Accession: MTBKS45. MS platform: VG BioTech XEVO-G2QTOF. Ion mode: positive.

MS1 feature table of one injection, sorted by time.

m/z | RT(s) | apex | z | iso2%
741.239 | 228 | 2.8e2 | - | -
141.959 | 229 | 4.0e2 | - | -
199.989 | 229 | 3.2e2 | - | -
128.954 | 229 | 4.4e2 | - | -
433.115 | 229 | 3.2e2 | - | -
128.950 | 229 | 3.5e2 | - | -
595.162 | 230 | 3.1e2 | - | -
159.966 | 230 | 2.9e2 | - | -
162.095 | 230 | 5.1e2 | - | -
279.094 | 230 | 3.2e2 | - | -
799.323 | 230 | 3.2e2 | - | -
207.069 | 231 | 4.8e2 | - | -
318.139 | 231 | 4.4e2 | - | -
151.076 | 231 | 6.4e2 | - | -
310.646 | 231 | 4.6e2 | - | -
199.991 | 231 | 3.1e2 | - | -
425.162 | 231 | 5.9e2 | 1 | -
113.965 | 231 | 3.0e2 | - | -
394.244 | 231 | 2.8e2 | - | -
800.345 | 231 | 5.8e2 | 1 | -
369.190 | 231 | 4.3e2 | - | -
141.962 | 231 | 3.2e2 | - | -
112.017 | 232 | 3.5e2 | - | -
109.061 | 232 | 3.0e2 | - | -
130.965 | 232 | 4.0e2 | - | -
109.066 | 232 | 4.9e2 | - | -
799.331 | 232 | 4.8e2 | - | -
315.133 | 232 | 3.4e2 | - | -
800.359 | 232 | 3.1e2 | - | -
310.654 | 232 | 2.8e2 | - | -
425.156 | 232 | 3.2e2 | - | -
154.989 | 232 | 2.8e2 | - | -
207.144 | 233 | 4.1e2 | - | -
130.967 | 233 | 5.8e2 | - | -
235.178 | 233 | 3.2e2 | - | -
128.952 | 233 | 3.8e2 | - | -
141.960 | 234 | 4.4e2 | - | -
310.139 | 234 | 3.5e2 | - | -
741.225 | 234 | 6.8e2 | 1 | -
154.992 | 234 | 3.4e2 | - | -
158.003 | 234 | 4.0e2 | - | -
182.986 | 234 | 3.8e2 | - | -
207.139 | 234 | 5.0e2 | - | -
113.964 | 235 | 3.0e2 | - | -
171.992 | 235 | 2.8e2 | - | -
207.067 | 236 | 2.8e2 | - | -
387.141 | 236 | 3.2e2 | - | -
187.134 | 236 | 3.2e2 | - | -
209.153 | 237 | 2.8e2 | - | -
581.173 | 237 | 6.7e2 | - | -
112.018 | 237 | 3.3e2 | - | -
209.158 | 237 | 2.9e2 | - | -
287.057 | 238 | 3.9e2 | 1 | -
199.992 | 238 | 2.8e2 | - | -
207.073 | 238 | 2.7e2 | - | -
632.086 | 238 | 4.2e2 | - | -
617.130 | 238 | 4.3e2 | - | -
207.143 | 238 | 3.8e2 | - | -
175.124 | 238 | 2.8e2 | - | -
617.143 | 239 | 2.7e2 | - | -
113.964 | 239 | 2.8e2 | - | -
182.983 | 239 | 3.5e2 | - | -
223.135 | 239 | 3.1e2 | - | -
151.074 | 240 | 3.4e2 | - | -
183.139 | 240 | 6.1e2 | - | -
226.153 | 240 | 4.8e2 | - | -
123.082 | 240 | 4.1e2 | - | -
441.122 | 240 | 3.2e2 | - | -
107.086 | 240 | 4.5e2 | - | -
147.118 | 240 | 5.5e2 | 1 | -
167.107 | 240 | 4.9e2 | - | -
149.097 | 240 | 5.4e2 | - | -
425.156 | 241 | 3.3e2 | 1 | -
205.043 | 241 | 5.5e2 | - | -
440.116 | 241 | 5.5e2 | - | -
206.050 | 241 | 4.9e2 | - | -
112.019 | 241 | 3.0e2 | - | -
223.133 | 241 | 6.4e2 | - | -
147.116 | 241 | 3.4e2 | - | -
128.950 | 241 | 3.6e2 | - | -
112.021 | 242 | 2.9e2 | - | -
209.151 | 242 | 2.8e2 | - | -
609.182 | 242 | 4.1e2 | - | -
400.121 | 242 | 2.8e2 | - | -
199.987 | 242 | 2.9e2 | - | -
223.136 | 242 | 5.6e2 | - | -
113.964 | 242 | 3.2e2 | - | -
154.992 | 243 | 3.0e2 | - | -
219.104 | 243 | 3.5e2 | - | -
237.068 | 243 | 5.3e2 | - | -
112.017 | 243 | 3.4e2 | - | -
141.959 | 244 | 4.1e2 | - | -
112.019 | 244 | 4.9e2 | - | -
182.985 | 244 | 3.3e2 | - | -
171.991 | 244 | 2.9e2 | - | -
219.103 | 244 | 5.4e2 | - | -
141.958 | 245 | 4.0e2 | - | -
169.979 | 245 | 3.0e2 | - | -
160.075 | 245 | 2.9e2 | - | -
207.066 | 245 | 4.0e2 | - | -
